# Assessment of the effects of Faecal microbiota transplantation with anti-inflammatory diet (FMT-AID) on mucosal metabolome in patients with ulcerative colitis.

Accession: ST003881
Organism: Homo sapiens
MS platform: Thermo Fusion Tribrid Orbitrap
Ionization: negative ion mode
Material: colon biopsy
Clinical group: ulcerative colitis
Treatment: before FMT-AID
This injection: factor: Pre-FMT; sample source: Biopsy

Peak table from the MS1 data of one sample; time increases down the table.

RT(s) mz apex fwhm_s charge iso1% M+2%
519 165.979 9.3e4 7 - - -
519 103.920 7.3e4 70 - - -
519 140.986 7.2e4 259 - - -
519 243.043 2.8e4 7 - - -
519 141.868 2.5e4 49 - - -
519 104.928 2.4e4 61 - - -
519 264.935 1.9e4 61 - - -
519 196.023 1.9e4 73 - - -
519 338.859 1.8e4 49 - - -
519 231.160 1.6e4 7 - - -
519 544.763 1.4e4 7 - - -
519 256.921 1.2e4 10 - - -
519 135.045 1.1e4 45 - - -
519 137.035 1.1e4 73 - - -
520 170.871 2.1e5 50 - - -
520 172.868 1.3e5 50 - - -
520 317.151 7.7e4 9 - - -
520 306.058 2.9e4 56 - - -
520 177.056 2.9e4 9 - - -
520 92.920 2.3e4 61 - - -
520 175.891 2.1e4 59 - - -
520 243.890 2.1e4 66 - - -
520 173.104 1.7e4 61 - - -
520 104.035 1.5e4 52 - - -
520 161.876 1.2e4 31 - - -
522 128.035 1.9e5 70 - - -
522 136.910 1.6e5 50 - - -
522 182.897 1.1e5 49 - - -
522 360.240 7.4e4 10 1 19 -
522 199.098 5.6e4 14 - - -
522 138.907 4.9e4 52 - - -
522 463.256 4.7e4 10 - - -
522 273.135 4.1e4 9 - - -
522 152.002 2.2e4 73 - - -
522 188.949 2.1e4 52 - - -
522 272.959 1.8e4 63 - - -
522 233.971 1.5e4 45 - - -
522 207.837 1.5e4 59 - - -
522 219.955 1.5e4 47 - - -
522 693.869 1.5e4 7 - - -
522 299.925 1.3e4 149 - - -
522 438.980 1.1e4 37 - - -
522 814.386 1.1e4 9 - - -
524 194.924 4.5e4 257 - - -
524 145.062 3.2e4 63 - - -
524 253.919 3.0e4 167 - - -
524 319.167 2.7e4 17 - - -
524 452.151 2.4e4 19 - - -
524 320.887 2.1e4 66 - - -
524 355.104 2.0e4 28 - - -
524 155.071 1.9e4 23 - - -
524 257.049 1.9e4 52 - - -
524 227.960 1.1e4 28 - - -
524 244.986 1.1e4 45 - - -
526 403.998 1.2e5 7 - - -
526 362.219 7.8e4 5 - - -
526 387.008 7.2e4 7 - - -
526 223.028 2.8e4 17 - - -
526 170.046 1.1e4 21 - - -
527 471.212 2.2e5 5 - - -
527 444.193 2.0e5 5 - - -
527 159.103 1.8e5 9 - - -
527 192.929 1.1e5 257 - - -
527 152.035 7.6e4 24 - - -
527 185.082 4.7e4 71 - - -
527 407.208 3.2e4 9 - - -
527 148.919 2.5e4 236 - - -
527 472.834 2.1e4 54 - - -
527 671.310 2.0e4 9 - - -
527 255.124 1.9e4 42 - - -
527 239.093 1.8e4 21 - - -
527 181.087 1.2e4 28 - - -
529 258.171 8.1e4 7 - - -
529 178.051 5.7e4 12 - - -
529 134.061 2.2e4 14 - - -
529 191.919 1.9e4 168 - - -
529 222.002 1.7e4 33 - - -
529 207.030 1.5e4 49 - - -
529 387.115 1.4e4 66 - - -
529 167.071 1.4e4 17 - - -
529 227.093 1.2e4 7 - - -
531 313.120 1.2e5 9 1 17 -
531 343.213 1.7e4 63 - - -
532 395.164 2.6e5 7 - - -
532 197.808 8.0e4 21 - - -
532 195.811 4.8e4 37 - - -
532 223.096 3.6e4 9 - - -
532 253.145 3.5e4 12 - - -
532 173.468 2.7e4 9 - - -
532 257.140 2.7e4 40 - - -
532 409.224 1.9e4 24 - - -
532 233.861 1.4e4 45 - - -
532 269.838 1.2e4 31 - - -
534 394.891 4.9e4 77 - - -
534 257.166 4.3e4 10 - - -
534 387.239 3.6e4 9 - - -
534 244.002 3.1e4 7 - - -
534 199.805 3.0e4 23 - - -
534 153.019 1.5e4 123 - - -
536 258.916 1.8e5 68 - - -
536 102.949 1.5e5 63 - - -
536 326.904 1.0e5 68 - - -
536 583.257 9.9e4 5 - - -
536 187.861 7.2e4 57 - - -
536 293.161 6.9e4 10 - - -
536 207.919 6.5e4 54 - - -
536 213.113 6.1e4 17 - - -
536 197.890 5.7e4 47 - - -
536 188.933 4.8e4 68 - - -
536 185.118 4.7e4 10 - - -
536 240.911 4.5e4 59 - - -
536 189.858 4.4e4 49 - - -
536 122.894 3.6e4 50 - - -
536 308.864 3.4e4 37 - - -
536 265.108 3.2e4 12 - - -
536 342.878 3.2e4 50 - - -
536 144.943 2.9e4 50 - - -
536 326.830 2.5e4 50 - - -
536 132.030 2.2e4 103 - - -
536 163.929 2.0e4 50 - - -
536 379.188 2.0e4 7 - - -
536 199.887 1.9e4 54 - - -
536 168.043 1.8e4 75 - - -
536 178.904 1.6e4 45 - - -
536 245.971 1.4e4 47 - - -
536 330.900 1.3e4 205 - - -
536 304.909 1.2e4 30 - - -
538 336.859 7.6e4 42 - - -
538 116.930 2.9e4 47 - - -
538 189.932 2.6e4 232 - - -
538 708.190 2.4e4 10 - - -
538 102.933 2.4e4 240 - - -
538 191.929 2.0e4 64 - - -
538 312.851 1.8e4 40 - - -
538 262.912 1.7e4 231 - - -
538 153.900 1.7e4 38 - - -
538 404.847 1.6e4 30 - - -
538 197.020 1.6e4 9 - - -
538 275.906 1.3e4 42 - - -
538 488.808 1.2e4 31 - - -
538 343.003 1.2e4 23 - - -
539 223.098 1.5e5 9 - - -
539 91.005 1.3e4 12 - - -
539 196.062 1.1e4 7 - - -
541 407.208 7.1e4 7 - - -
541 259.182 5.2e4 9 - - -
541 225.113 4.2e4 14 - - -
541 397.179 4.2e4 7 - - -
541 260.917 4.2e4 255 - - -
541 309.171 4.1e4 7 - - -
541 291.172 3.0e4 7 - - -
541 413.219 2.6e4 14 - - -
541 302.198 2.5e4 12 - - -
541 383.208 1.4e4 17 - - -
541 462.879 1.2e4 40 - - -
543 256.029 8.4e4 118 - - -
543 221.987 2.0e4 84 - - -
543 386.842 2.0e4 45 - - -
543 276.875 1.7e4 49 - - -
543 197.118 1.6e4 16 - - -
543 185.911 1.2e4 35 - - -
545 159.103 1.9e5 9 - - -
545 253.108 1.5e5 9 - - -
545 154.990 1.3e5 9 - - -
545 240.052 1.2e5 12 1 11 -
545 395.183 1.1e5 5 - - -
545 450.208 8.3e4 9 - - -
545 183.103 6.9e4 9 - - -
545 156.987 4.2e4 9 - - -
545 287.150 3.6e4 9 - - -
545 166.051 2.6e4 14 - - -
546 272.187 1.5e5 7 - - -
546 209.082 4.7e4 7 - - -
546 413.255 3.1e4 21 - - -
546 541.267 2.3e4 12 - - -
546 407.007 1.5e4 77 - - -
546 341.115 1.4e4 9 - - -
546 269.176 1.1e4 23 - - -
548 179.071 2.5e5 9 - - -
548 215.051 7.7e4 9 - - -
548 417.214 5.7e4 7 - - -
548 283.155 5.3e4 16 - - -
548 215.922 3.0e4 59 - - -
548 662.185 2.4e4 7 - - -
548 464.315 2.3e4 72 - - -
548 299.031 2.2e4 19 - - -
548 148.939 2.1e4 254 - - -
548 365.198 1.7e4 14 - - -
548 445.245 1.2e4 12 - - -
550 819.384 1.8e5 9 1 49 -
550 223.134 5.7e4 7 - - -
550 640.292 4.3e4 12 1 40 -
550 676.164 3.0e4 23 - - -
550 164.072 2.9e4 160 - - -
550 235.098 2.8e4 10 - - -
550 208.062 2.8e4 9 - - -
550 327.136 2.2e4 10 - - -
550 271.155 2.1e4 42 - - -
550 243.033 1.9e4 115 - - -
550 396.892 1.6e4 212 - - -
